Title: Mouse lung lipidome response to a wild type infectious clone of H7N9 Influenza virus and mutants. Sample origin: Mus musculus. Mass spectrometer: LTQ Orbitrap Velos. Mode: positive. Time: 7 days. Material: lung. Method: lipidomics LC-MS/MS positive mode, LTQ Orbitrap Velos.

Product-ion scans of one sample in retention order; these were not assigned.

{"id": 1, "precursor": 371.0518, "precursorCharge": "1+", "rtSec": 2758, "peak_list": {"129.0207": 11, "147.0643": 10, "195.0034": 24, "241.1158": 13, "259.1796": 38, "295.0120": 14, "311.0289": 12, "329.0278": 100, "353.0287": 30, "355.0854": 67}}

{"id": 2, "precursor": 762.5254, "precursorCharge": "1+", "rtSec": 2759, "peak_list": {"184.0253": 17, "577.5756": 80, "621.5358": 100, "744.5903": 5}}

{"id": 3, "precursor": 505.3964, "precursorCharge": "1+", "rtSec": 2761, "peak_list": {"283.0789": 15, "431.4534": 14, "442.1742": 33, "445.2301": 12, "459.2661": 13, "460.3471": 100, "469.3905": 14, "486.4892": 16, "487.4065": 90, "488.3452": 23}}

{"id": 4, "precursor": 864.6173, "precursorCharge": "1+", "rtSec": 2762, "peak_list": {"184.0841": 19, "651.6578": 6, "678.4760": 7, "679.6523": 100, "779.6838": 41, "801.4694": 12, "804.7181": 9, "805.7196": 8, "806.6686": 62, "846.6644": 40}}

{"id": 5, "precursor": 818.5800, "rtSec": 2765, "peak_list": {"184.0105": 34, "198.9668": 5, "548.3716": 10, "633.6443": 100, "677.6582": 10, "759.6042": 24, "760.6001": 9, "775.5486": 10, "800.0457": 7, "800.8041": 14}}

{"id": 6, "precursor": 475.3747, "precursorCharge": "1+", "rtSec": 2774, "peak_list": {"99.0479": 40, "113.0575": 22, "141.0588": 62, "155.0782": 43, "169.1676": 44, "289.0728": 100, "303.1754": 62, "307.2297": 32, "317.1743": 56, "335.2081": 22}}

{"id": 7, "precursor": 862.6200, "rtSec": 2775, "peak_list": {"520.5642": 44, "538.5736": 9, "677.7140": 22, "682.5681": 4, "775.7126": 3, "803.6451": 6, "844.7284": 100}}

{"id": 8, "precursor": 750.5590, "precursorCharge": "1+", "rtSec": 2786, "peak_list": {"183.9914": 100, "362.2429": 4, "392.2890": 4, "496.3511": 10, "497.4000": 15, "498.3684": 12, "609.5201": 80, "691.4503": 4, "732.6082": 71}}

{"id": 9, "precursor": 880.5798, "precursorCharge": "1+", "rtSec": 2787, "peak_list": {"183.9959": 100, "636.7211": 7, "695.6110": 9, "740.3788": 6, "793.5844": 64, "820.6417": 4, "821.5211": 16, "844.7100": 5, "862.5077": 21, "863.6570": 10}}

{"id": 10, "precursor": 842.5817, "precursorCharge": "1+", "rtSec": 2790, "peak_list": {"123.0906": 3, "184.0721": 100, "185.0755": 16, "186.0764": 7, "193.0361": 19, "198.9724": 8, "221.0671": 25, "237.0628": 3}}

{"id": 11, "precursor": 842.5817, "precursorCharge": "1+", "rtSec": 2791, "peak_list": {"184.1596": 23, "583.6830": 50, "603.5129": 10, "651.6954": 55, "656.6595": 13, "657.6517": 19, "658.6562": 100, "784.6067": 15, "825.6985": 56, "826.6924": 10}}

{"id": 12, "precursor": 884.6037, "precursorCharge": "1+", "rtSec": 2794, "peak_list": {"184.2335": 12, "258.0512": 58, "624.6752": 8, "627.6241": 100, "628.6250": 11, "699.6332": 97, "783.6938": 36, "797.6106": 27, "802.7292": 37, "866.5831": 30}}

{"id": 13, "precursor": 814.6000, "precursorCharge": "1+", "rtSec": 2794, "peak_list": {"95.0851": 5, "119.0850": 4, "184.0721": 100, "185.0760": 7, "207.0516": 14, "341.3029": 4, "342.3064": 5, "387.2871": 6, "629.5425": 11, "673.5139": 8}}

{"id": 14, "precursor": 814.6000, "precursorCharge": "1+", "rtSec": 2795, "peak_list": {"183.9893": 5, "544.3895": 13, "627.6088": 8, "628.6475": 13, "629.6108": 100, "673.5542": 45, "756.6479": 5, "782.6344": 6}}

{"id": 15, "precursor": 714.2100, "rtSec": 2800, "peak_list": {"184.0721": 47, "185.0756": 4, "237.2193": 4, "355.0676": 10, "573.4838": 100}}

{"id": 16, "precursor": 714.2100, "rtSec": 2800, "peak_list": {"184.0075": 3, "355.0880": 21, "371.1075": 16, "573.5573": 100}}

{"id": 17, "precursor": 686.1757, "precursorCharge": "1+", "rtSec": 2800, "peak_list": {"149.0441": 20, "184.0721": 44, "223.0622": 79, "225.0416": 82, "281.0494": 81, "285.0078": 63, "299.0601": 100, "341.0162": 25, "355.0677": 82, "359.0268": 42}}

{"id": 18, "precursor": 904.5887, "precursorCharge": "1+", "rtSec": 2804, "peak_list": {"502.2702": 26, "599.5483": 100, "644.6277": 84, "719.6492": 30, "817.5077": 41, "819.6216": 51, "844.5712": 36, "845.5527": 36, "886.5865": 82, "887.6394": 27}}

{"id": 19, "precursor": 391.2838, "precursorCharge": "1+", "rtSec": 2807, "peak_list": {"113.1368": 31, "148.9827": 88, "167.0323": 20, "261.1411": 19, "279.1537": 100, "373.3618": 7}}

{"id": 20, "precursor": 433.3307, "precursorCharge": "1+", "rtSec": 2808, "peak_list": {"85.0677": 25, "127.0637": 59, "141.0752": 64, "148.9887": 23, "275.0821": 100, "289.0930": 94, "293.2282": 26, "307.2090": 25, "320.9622": 39, "322.9192": 29}}

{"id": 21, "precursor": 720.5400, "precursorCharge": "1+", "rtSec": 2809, "peak_list": {"184.0023": 100, "184.9899": 27, "185.9762": 10, "336.1772": 24, "385.2229": 12, "702.5103": 12}}

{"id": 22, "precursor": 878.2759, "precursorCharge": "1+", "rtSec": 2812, "peak_list": {"281.0577": 21, "341.0636": 11, "355.1102": 100, "371.1051": 30, "429.1325": 24, "445.1484": 23, "503.1622": 25, "577.1839": 12, "815.1165": 46, "819.6537": 23}}

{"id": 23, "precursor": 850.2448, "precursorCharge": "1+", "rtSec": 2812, "peak_list": {"120.9655": 11, "184.0720": 100, "222.0122": 47, "223.0159": 5, "650.5181": 4, "651.5170": 3}}

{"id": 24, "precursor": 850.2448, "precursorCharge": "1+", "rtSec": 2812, "peak_list": {"221.9965": 19, "355.1030": 57, "371.0955": 16, "429.2215": 19, "445.1676": 20, "503.1968": 19, "577.0938": 14, "650.6030": 13, "815.1787": 100, "832.7308": 18}}

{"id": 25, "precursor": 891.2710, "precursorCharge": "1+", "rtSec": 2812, "peak_list": {"627.6089": 49, "705.6659": 31, "706.5576": 43, "804.8311": 30, "830.9977": 33, "832.6852": 68, "833.7566": 38, "858.9167": 40, "872.8215": 75, "873.7235": 100}}

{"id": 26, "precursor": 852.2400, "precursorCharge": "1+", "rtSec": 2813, "peak_list": {"355.0667": 32, "356.0788": 21, "357.0653": 25, "371.1049": 13, "447.1771": 12, "505.2271": 11, "793.5625": 16, "816.6345": 20, "817.2512": 100, "834.6838": 10}}

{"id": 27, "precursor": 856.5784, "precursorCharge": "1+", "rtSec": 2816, "peak_list": {"184.0309": 100, "184.8398": 3, "671.5956": 13, "769.5909": 12, "797.6121": 3, "838.7803": 3}}

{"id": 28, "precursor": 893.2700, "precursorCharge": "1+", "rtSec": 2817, "peak_list": {"708.8102": 27, "808.6200": 29, "833.6855": 43, "834.7776": 34, "837.4386": 100, "845.4592": 21, "857.7119": 35, "874.7283": 47, "875.7744": 56, "876.8647": 22}}

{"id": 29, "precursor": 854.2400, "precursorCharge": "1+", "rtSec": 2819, "peak_list": {"184.0088": 28, "355.1302": 11, "356.1650": 17, "357.0525": 24, "358.0279": 9, "373.1358": 9, "671.5615": 10, "795.5369": 40, "819.1677": 100, "836.7029": 12}}

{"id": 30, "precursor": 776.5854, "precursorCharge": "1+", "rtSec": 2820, "peak_list": {"184.0338": 20, "392.3759": 4, "497.5037": 3, "591.5854": 7, "635.5653": 100, "717.5702": 4, "718.6074": 17, "758.5635": 11}}

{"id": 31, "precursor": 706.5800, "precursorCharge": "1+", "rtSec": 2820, "peak_list": {"184.0076": 100, "185.0055": 23, "186.0103": 17, "688.6703": 10}}

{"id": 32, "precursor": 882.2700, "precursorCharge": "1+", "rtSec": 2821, "peak_list": {"184.0717": 100, "283.0388": 38, "355.1467": 41, "357.1447": 67, "505.1919": 37, "621.5460": 40, "794.5918": 48, "795.5702": 62, "819.0638": 97, "864.7134": 62}}

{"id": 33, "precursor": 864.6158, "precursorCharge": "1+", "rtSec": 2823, "peak_list": {"238.0227": 9, "623.5824": 11, "665.6080": 25, "679.6299": 100, "723.6454": 13, "763.6002": 18, "804.7170": 11, "805.8682": 10, "806.6261": 94, "846.6757": 43}}

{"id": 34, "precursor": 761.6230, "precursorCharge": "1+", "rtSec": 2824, "peak_list": {"184.0280": 100, "185.0298": 17, "186.1113": 4, "523.4480": 4, "576.5903": 16, "620.5918": 22, "701.7183": 3, "702.6426": 9, "718.6046": 18, "743.5723": 18}}

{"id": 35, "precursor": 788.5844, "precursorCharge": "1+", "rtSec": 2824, "peak_list": {"184.0266": 15, "603.5782": 100, "604.3132": 4, "647.5819": 71, "729.5730": 4, "730.7009": 8, "770.6743": 4}}

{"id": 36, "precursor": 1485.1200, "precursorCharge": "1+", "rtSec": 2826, "peak_list": {"703.6537": 49, "704.6365": 3, "717.7406": 4, "780.8060": 3, "781.7322": 7, "782.6708": 82, "796.6742": 9, "964.9048": 8, "965.7626": 100}}

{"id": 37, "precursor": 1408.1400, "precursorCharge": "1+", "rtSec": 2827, "peak_list": {"703.6575": 53, "704.6526": 100, "705.6602": 56, "718.7708": 3, "886.7178": 29, "887.7640": 65, "888.7379": 53}}

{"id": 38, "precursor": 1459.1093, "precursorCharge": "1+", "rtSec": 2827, "peak_list": {"703.6614": 40, "704.6519": 45, "717.6779": 3, "730.5743": 7, "756.6230": 65, "757.6510": 75, "770.6648": 8, "771.6607": 7, "939.7404": 71, "940.7310": 100}}

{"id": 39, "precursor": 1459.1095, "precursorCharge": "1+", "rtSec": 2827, "peak_list": {"703.6495": 52, "756.6712": 81, "770.7513": 9, "939.7180": 100}}

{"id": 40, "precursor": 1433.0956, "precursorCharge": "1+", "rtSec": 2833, "peak_list": {"703.6122": 61, "717.6665": 4, "730.5649": 83, "744.7004": 9, "913.6763": 100, "914.2908": 3, "1081.6407": 5}}

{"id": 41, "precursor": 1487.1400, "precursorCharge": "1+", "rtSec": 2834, "peak_list": {"703.6581": 31, "704.6716": 47, "705.6482": 21, "757.6716": 11, "782.6190": 42, "783.6182": 75, "784.6212": 46, "965.7515": 33, "966.7404": 100, "967.7250": 68}}

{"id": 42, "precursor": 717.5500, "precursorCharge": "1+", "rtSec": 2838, "peak_list": {"184.0266": 100, "184.8107": 6, "534.6786": 7, "658.5754": 28, "699.5803": 21}}

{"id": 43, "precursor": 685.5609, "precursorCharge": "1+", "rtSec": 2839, "peak_list": {"184.0311": 41, "502.5640": 13, "626.5645": 100}}

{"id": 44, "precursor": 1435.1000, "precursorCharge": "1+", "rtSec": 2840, "peak_list": {"703.6960": 53, "704.6682": 50, "705.6434": 26, "730.6320": 39, "731.6288": 66, "732.6365": 65, "745.6411": 8, "913.6865": 35, "914.7335": 88, "915.7015": 100}}

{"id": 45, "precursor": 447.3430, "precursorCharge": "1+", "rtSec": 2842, "peak_list": {"85.1079": 17, "99.0817": 20, "141.0735": 70, "148.9679": 6, "289.0804": 100, "289.6899": 5, "307.1550": 31, "428.4505": 3, "429.3641": 7}}

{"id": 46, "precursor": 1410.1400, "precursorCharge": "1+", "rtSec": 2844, "peak_list": {"703.6096": 43, "704.6442": 100, "705.6295": 94, "706.6177": 94, "707.6180": 39, "886.7758": 6, "887.7375": 32, "888.7357": 61, "889.7147": 93, "890.7083": 62}}

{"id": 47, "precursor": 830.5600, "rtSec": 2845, "peak_list": {"184.0093": 100, "645.5712": 6, "646.6076": 4, "770.5876": 20, "771.5854": 10, "772.6136": 3, "794.6909": 3, "811.8019": 13, "812.7256": 29}}

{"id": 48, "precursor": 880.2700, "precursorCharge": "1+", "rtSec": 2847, "peak_list": {"184.0132": 55, "355.0597": 72, "356.0898": 56, "357.0764": 64, "505.1570": 41, "624.6418": 40, "817.1564": 100, "821.7206": 35, "861.6714": 42, "862.6547": 75}}

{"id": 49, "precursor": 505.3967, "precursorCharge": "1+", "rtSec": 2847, "peak_list": {"184.0547": 48, "266.2533": 24, "445.3587": 16, "447.4509": 31, "459.3439": 14, "460.4022": 49, "486.4903": 13, "487.4345": 100, "488.4161": 24, "496.8340": 13}}

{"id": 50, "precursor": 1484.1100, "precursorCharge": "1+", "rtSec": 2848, "peak_list": {"703.6046": 42, "704.6007": 48, "717.7274": 3, "780.6182": 70, "781.6093": 72, "794.7087": 9, "795.6433": 10, "963.6891": 77, "964.6881": 100}}

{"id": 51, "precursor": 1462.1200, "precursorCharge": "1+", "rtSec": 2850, "peak_list": {"704.7030": 44, "705.6416": 41, "731.5923": 33, "756.6161": 42, "757.6338": 62, "758.6104": 71, "759.6823": 38, "940.6920": 54, "941.6630": 100, "942.6837": 61}}

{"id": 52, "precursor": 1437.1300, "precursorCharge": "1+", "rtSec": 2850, "peak_list": {"703.6782": 60, "704.7062": 9, "731.6504": 9, "732.6610": 12, "733.6934": 15, "734.6656": 81, "748.7228": 8, "915.7378": 11, "916.8439": 25, "917.7394": 100}}

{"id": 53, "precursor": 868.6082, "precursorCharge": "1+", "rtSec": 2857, "peak_list": {"258.1011": 18, "564.3737": 16, "611.6338": 23, "683.7015": 100, "767.5223": 15, "770.6787": 11, "809.6345": 19, "810.6650": 10, "832.8361": 11, "850.8097": 58}}

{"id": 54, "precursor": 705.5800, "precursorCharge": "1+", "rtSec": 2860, "peak_list": {"124.9990": 3, "184.0720": 100, "185.0757": 27, "186.0764": 10}}

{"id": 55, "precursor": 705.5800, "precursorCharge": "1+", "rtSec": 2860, "peak_list": {"184.0134": 100, "184.9869": 31, "186.0080": 14, "687.5854": 17}}

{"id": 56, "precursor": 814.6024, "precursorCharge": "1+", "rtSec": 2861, "peak_list": {"184.0253": 21, "627.6505": 6, "628.6190": 9, "629.6057": 100, "673.5872": 57, "756.6310": 40, "796.7197": 5}}

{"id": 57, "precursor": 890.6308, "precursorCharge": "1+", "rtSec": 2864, "peak_list": {"627.6564": 16, "651.6279": 11, "705.6898": 95, "707.6292": 55, "728.5898": 10, "830.5836": 15, "831.5817": 12, "832.6326": 34, "872.5956": 100, "873.5280": 19}}

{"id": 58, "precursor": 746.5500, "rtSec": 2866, "peak_list": {"184.0049": 100, "184.9931": 26, "185.9712": 10, "362.2637": 66, "385.2635": 23, "622.5291": 3, "687.5112": 8, "728.5472": 21}}

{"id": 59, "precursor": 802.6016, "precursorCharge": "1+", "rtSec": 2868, "peak_list": {"183.9566": 37, "503.2821": 6, "617.5562": 21, "619.4989": 15, "742.6195": 6, "743.5222": 100, "744.5818": 55, "783.8418": 7, "784.6669": 49, "785.7703": 6}}

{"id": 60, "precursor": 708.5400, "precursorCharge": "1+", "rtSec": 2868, "peak_list": {"124.9992": 4, "184.0724": 100, "185.0760": 27, "186.0766": 13}}

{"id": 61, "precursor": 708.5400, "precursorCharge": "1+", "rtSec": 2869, "peak_list": {"184.0062": 100, "184.9585": 28, "185.9486": 11}}

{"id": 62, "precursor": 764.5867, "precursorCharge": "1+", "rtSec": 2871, "peak_list": {"184.0391": 11, "623.5427": 6, "624.5906": 100, "707.6205": 15}}

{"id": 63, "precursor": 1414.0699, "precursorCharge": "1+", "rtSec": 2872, "peak_list": {"706.6444": 60, "707.6025": 100, "708.5804": 56, "720.6168": 9, "721.6184": 15, "722.6169": 9, "890.6733": 5, "891.6803": 4, "1355.1683": 6}}

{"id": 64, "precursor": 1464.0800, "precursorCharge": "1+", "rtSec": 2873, "peak_list": {"706.6083": 55, "707.6168": 81, "708.5900": 44, "721.6931": 11, "756.6062": 52, "757.5990": 100, "758.5947": 69, "771.6234": 14, "772.6339": 11, "1405.2389": 10}}

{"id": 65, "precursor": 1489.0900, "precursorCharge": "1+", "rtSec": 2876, "peak_list": {"706.6445": 76, "707.6011": 60, "720.6036": 12, "721.5961": 12, "782.6150": 88, "783.6350": 100, "796.6569": 13, "797.6440": 12, "889.7047": 6, "1430.1696": 10}}

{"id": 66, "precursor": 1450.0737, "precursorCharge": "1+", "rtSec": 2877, "peak_list": {"706.5929": 92, "720.6171": 13, "744.6068": 100, "758.6484": 14, "889.7112": 5, "927.7957": 7, "1391.2462": 5}}

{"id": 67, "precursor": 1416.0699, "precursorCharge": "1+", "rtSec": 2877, "peak_list": {"98.9836": 3, "124.9990": 9, "184.0720": 100, "185.0757": 22, "186.0764": 12}}

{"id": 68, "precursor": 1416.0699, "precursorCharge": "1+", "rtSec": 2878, "peak_list": {"706.6486": 24, "707.6465": 70, "708.6503": 100, "709.6360": 69, "710.6279": 25, "721.6592": 10, "722.6635": 16, "723.6527": 12, "892.7241": 6, "1357.2693": 6}}

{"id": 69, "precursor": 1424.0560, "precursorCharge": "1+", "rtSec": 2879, "peak_list": {"706.6300": 97, "707.6072": 3, "718.5913": 100, "720.6420": 15, "732.6378": 15, "889.7236": 7, "901.6672": 6, "1070.9169": 10, "1365.1655": 6}}

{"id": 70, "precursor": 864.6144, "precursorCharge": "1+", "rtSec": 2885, "peak_list": {"184.1593": 10, "355.2211": 5, "522.5719": 6, "634.2598": 4, "679.6448": 65, "804.6776": 18, "805.5933": 8, "806.6069": 100, "846.7487": 40, "847.5994": 9}}

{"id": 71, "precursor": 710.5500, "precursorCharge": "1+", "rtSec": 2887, "peak_list": {"124.9990": 3, "184.0721": 100, "185.0758": 43, "186.0765": 52, "187.0798": 13}}

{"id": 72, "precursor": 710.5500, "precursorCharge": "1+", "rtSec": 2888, "peak_list": {"184.0358": 100, "185.0284": 58, "186.0443": 66, "187.0306": 16, "188.0202": 5, "651.5372": 3}}

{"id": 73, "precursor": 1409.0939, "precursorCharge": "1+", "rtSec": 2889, "peak_list": {"703.6652": 61, "706.5983": 73, "717.7402": 3, "720.6361": 7, "889.6506": 100}}

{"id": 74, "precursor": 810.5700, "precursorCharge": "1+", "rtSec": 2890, "peak_list": {"124.9991": 8, "184.0721": 100, "185.0758": 31, "186.0764": 28, "187.0798": 5}}

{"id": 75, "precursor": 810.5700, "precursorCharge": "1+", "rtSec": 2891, "peak_list": {"184.0445": 100, "185.0224": 34, "186.0152": 25, "187.0016": 4}}

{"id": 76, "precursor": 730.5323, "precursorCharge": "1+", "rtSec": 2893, "peak_list": {"183.9885": 100, "546.5211": 6, "547.4850": 5, "669.5138": 5, "670.5273": 48, "671.5018": 42}}

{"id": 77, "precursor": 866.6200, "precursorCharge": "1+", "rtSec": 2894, "peak_list": {"184.0090": 36, "681.5931": 100, "683.7134": 12, "803.4684": 10, "806.6216": 26, "807.5743": 39, "808.6669": 30, "828.5740": 18, "831.0352": 9, "848.6495": 75}}

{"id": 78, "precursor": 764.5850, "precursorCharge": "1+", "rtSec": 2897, "peak_list": {"184.0304": 10, "579.6124": 3, "623.5743": 100, "706.6099": 39, "746.6094": 3}}

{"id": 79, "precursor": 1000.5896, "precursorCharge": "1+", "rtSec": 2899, "peak_list": {"418.0947": 42, "450.2564": 31, "597.1907": 48, "615.4619": 31, "744.6039": 56, "806.6525": 68, "818.0903": 42, "824.7043": 31, "941.3927": 87, "982.7074": 100}}

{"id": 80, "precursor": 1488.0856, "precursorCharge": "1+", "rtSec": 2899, "peak_list": {"706.6218": 87, "707.5573": 5, "720.6407": 12, "781.9692": 7, "782.6877": 100, "796.7539": 15, "889.7026": 4, "965.8145": 6, "1429.1798": 6}}

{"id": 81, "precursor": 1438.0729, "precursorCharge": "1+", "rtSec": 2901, "peak_list": {"706.6382": 92, "707.6224": 77, "720.6545": 13, "721.6609": 11, "732.6304": 100, "733.6260": 91, "746.6216": 14, "747.6246": 13, "915.6514": 6, "1380.1626": 10}}

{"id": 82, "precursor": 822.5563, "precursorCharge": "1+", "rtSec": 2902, "peak_list": {"184.0093": 94, "198.0537": 14, "450.3215": 10, "478.4262": 11, "637.6546": 9, "638.6143": 15, "639.6124": 9, "762.6317": 64, "763.6093": 39, "804.6901": 100}}

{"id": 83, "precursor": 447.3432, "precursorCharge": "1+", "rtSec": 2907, "peak_list": {"99.1134": 17, "141.1034": 76, "148.9823": 5, "289.1321": 100, "307.2094": 35, "431.1214": 7}}

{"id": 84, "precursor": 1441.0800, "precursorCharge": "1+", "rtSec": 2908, "peak_list": {"706.6179": 40, "707.6282": 92, "708.6376": 76, "709.6050": 34, "732.6329": 35, "733.6514": 93, "734.6449": 100, "735.6252": 41, "747.7185": 12, "748.6831": 14}}

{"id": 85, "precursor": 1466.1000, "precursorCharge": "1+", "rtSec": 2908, "peak_list": {"732.6968": 64, "733.6760": 100, "734.6448": 56, "746.6833": 9, "747.6593": 15, "748.6927": 9, "916.7255": 7, "917.7338": 5, "1407.1952": 6}}

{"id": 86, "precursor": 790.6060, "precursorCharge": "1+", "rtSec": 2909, "peak_list": {"184.0440": 19, "605.6365": 49, "649.6113": 100, "732.6321": 10}}

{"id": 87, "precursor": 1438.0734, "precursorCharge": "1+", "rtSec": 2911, "peak_list": {"706.5934": 88, "720.6510": 13, "732.6238": 100, "746.6107": 14, "889.6776": 6, "915.6556": 6, "1379.2039": 5}}

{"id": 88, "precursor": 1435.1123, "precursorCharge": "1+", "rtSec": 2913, "peak_list": {"703.6368": 60, "706.6630": 11, "717.6975": 3, "728.6669": 4, "729.6638": 14, "732.6125": 78, "746.6619": 9, "889.6810": 17, "915.6483": 100}}

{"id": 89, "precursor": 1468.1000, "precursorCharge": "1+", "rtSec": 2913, "peak_list": {"184.0720": 100, "185.0756": 20, "186.0764": 11, "1297.7258": 4}}

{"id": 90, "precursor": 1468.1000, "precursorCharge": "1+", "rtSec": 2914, "peak_list": {"732.6410": 26, "733.6395": 73, "734.6565": 100, "735.6415": 66, "736.6417": 28, "747.7323": 12, "748.7158": 12, "749.7091": 8, "918.7458": 6, "1409.2373": 9}}

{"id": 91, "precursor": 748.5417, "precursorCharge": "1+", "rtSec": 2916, "peak_list": {"184.0582": 100, "496.3550": 4, "563.6556": 4, "565.6366": 6, "577.6664": 8, "688.5502": 11, "689.5720": 30, "730.6144": 54}}

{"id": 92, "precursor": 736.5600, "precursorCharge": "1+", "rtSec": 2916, "peak_list": {"124.9990": 8, "184.0721": 100, "185.0758": 39, "186.0764": 41, "187.0798": 9}}

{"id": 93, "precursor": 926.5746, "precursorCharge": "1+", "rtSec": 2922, "peak_list": {"531.5187": 14, "602.7118": 23, "698.5195": 14, "732.7395": 15, "802.7183": 15, "810.5450": 14, "835.5972": 12, "867.5995": 13, "881.7307": 18, "908.6067": 100}}

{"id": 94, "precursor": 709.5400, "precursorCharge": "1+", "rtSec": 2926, "peak_list": {"184.0720": 100, "185.0758": 36, "186.0765": 31}}

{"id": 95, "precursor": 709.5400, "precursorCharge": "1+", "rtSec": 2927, "peak_list": {"184.0639": 100, "185.0460": 46, "186.0570": 39, "187.0080": 6}}

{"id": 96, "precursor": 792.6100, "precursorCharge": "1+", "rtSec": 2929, "peak_list": {"184.0396": 22, "607.6349": 8, "623.5830": 100, "651.6068": 19, "733.6073": 5, "734.6525": 8, "774.7324": 8}}

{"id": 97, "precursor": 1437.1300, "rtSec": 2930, "peak_list": {"703.6329": 19, "704.7932": 47, "705.6344": 54, "708.8180": 15, "732.6646": 66, "733.6786": 69, "734.6669": 35, "915.8171": 53, "916.6609": 80, "917.6489": 100}}

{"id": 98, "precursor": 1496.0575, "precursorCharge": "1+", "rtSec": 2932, "peak_list": {"732.6058": 100, "733.5052": 8, "734.7756": 8, "746.7330": 20, "748.5728": 19, "763.6234": 13, "764.5883": 100, "778.5926": 9, "1130.1823": 46, "1437.1091": 18}}

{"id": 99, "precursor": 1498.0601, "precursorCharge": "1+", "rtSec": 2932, "peak_list": {"732.7278": 65, "733.7635": 19, "734.6808": 14, "746.7391": 16, "764.7770": 12, "765.7302": 21, "766.7375": 100, "792.5579": 10, "1131.8767": 28, "1439.1660": 17}}

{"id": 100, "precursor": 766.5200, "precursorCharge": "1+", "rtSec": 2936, "peak_list": {"184.0057": 22, "623.5676": 7, "624.6588": 13, "625.5670": 100, "707.5602": 4}}

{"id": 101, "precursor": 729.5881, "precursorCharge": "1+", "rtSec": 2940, "peak_list": {"183.9930": 100, "546.6104": 7, "669.5311": 6, "670.5060": 53, "711.6604": 15}}

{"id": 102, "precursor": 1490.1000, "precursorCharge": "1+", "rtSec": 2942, "peak_list": {"706.6264": 8, "707.6493": 10, "732.6635": 98, "733.6179": 8, "746.6760": 14, "757.6549": 9, "758.6641": 100, "772.6886": 14, "782.6960": 8, "783.6884": 12}}

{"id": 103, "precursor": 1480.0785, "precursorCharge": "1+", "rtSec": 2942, "peak_list": {"730.7219": 4, "732.6324": 46, "733.6289": 5, "746.6548": 14, "747.7401": 14, "748.6436": 100, "762.6414": 10, "1421.1637": 12}}

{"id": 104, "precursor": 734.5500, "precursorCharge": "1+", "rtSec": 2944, "peak_list": {"184.0251": 100, "185.0003": 28, "185.9983": 10}}

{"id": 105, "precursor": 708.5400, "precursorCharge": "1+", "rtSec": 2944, "peak_list": {"184.0720": 100, "185.0757": 27, "186.0764": 12}}

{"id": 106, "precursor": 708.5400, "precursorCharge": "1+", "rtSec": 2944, "peak_list": {"184.0624": 100, "185.0412": 35, "186.0105": 13}}

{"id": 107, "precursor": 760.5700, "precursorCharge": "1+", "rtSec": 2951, "peak_list": {"183.9862": 100, "184.9987": 20, "185.9944": 8, "701.5475": 7, "742.6830": 3}}

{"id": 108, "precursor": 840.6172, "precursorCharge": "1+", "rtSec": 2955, "peak_list": {"655.6222": 100, "656.4614": 4, "699.6508": 10, "782.6901": 10}}

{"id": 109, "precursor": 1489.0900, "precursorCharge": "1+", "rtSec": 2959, "peak_list": {"706.6385": 81, "707.6306": 59, "782.6758": 92, "783.6821": 100, "784.6649": 14, "796.6689": 11, "797.7992": 13, "965.7709": 11, "966.7224": 27, "967.7964": 14}}

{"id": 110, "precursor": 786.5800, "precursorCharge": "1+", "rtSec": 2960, "peak_list": {"120.9656": 6, "124.9992": 9, "164.0073": 4, "184.0723": 100, "185.0759": 37, "186.0766": 38, "187.0800": 8, "645.4810": 4}}

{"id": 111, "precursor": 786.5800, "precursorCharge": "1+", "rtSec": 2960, "peak_list": {"183.9757": 78, "184.9915": 33, "185.9745": 30, "186.9528": 5, "645.5449": 85, "663.5438": 8, "727.5946": 6, "743.5045": 100}}

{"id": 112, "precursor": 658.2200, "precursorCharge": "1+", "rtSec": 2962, "peak_list": {"163.0592": 7, "237.0776": 100, "238.0782": 28, "239.0741": 41, "311.0960": 5, "313.0935": 3}}

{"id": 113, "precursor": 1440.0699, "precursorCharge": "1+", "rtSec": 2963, "peak_list": {"706.6724": 59, "707.6624": 94, "708.6630": 45, "721.7257": 13, "732.6726": 60, "733.6630": 100, "734.6621": 71, "747.6938": 13, "916.7137": 22, "917.7754": 21}}

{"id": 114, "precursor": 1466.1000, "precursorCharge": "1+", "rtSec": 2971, "peak_list": {"732.6815": 57, "733.6686": 100, "734.6443": 47, "746.6829": 7, "747.6876": 15, "748.6787": 7, "916.7410": 5, "917.7751": 4, "1407.3369": 5}}

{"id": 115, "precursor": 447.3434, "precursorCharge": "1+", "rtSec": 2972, "peak_list": {"99.1379": 15, "141.1031": 76, "148.9568": 5, "289.1138": 100, "307.2382": 33, "431.1640": 7}}

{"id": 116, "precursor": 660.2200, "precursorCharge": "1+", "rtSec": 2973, "peak_list": {"163.0593": 7, "184.0720": 21, "223.0626": 5, "225.0555": 3, "237.0776": 98, "238.0780": 50, "239.0742": 100, "240.0759": 24, "241.0709": 12, "313.0941": 5}}

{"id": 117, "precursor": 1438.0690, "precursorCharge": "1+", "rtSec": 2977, "peak_list": {"706.6364": 80, "707.6219": 66, "721.6996": 12, "732.6454": 88, "733.6180": 100, "734.7201": 15, "747.7405": 14, "915.7358": 12, "916.7339": 21, "917.7073": 14}}

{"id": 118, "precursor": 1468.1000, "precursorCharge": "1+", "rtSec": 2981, "peak_list": {"124.9989": 8, "184.0720": 100, "185.0757": 20, "186.0763": 10}}
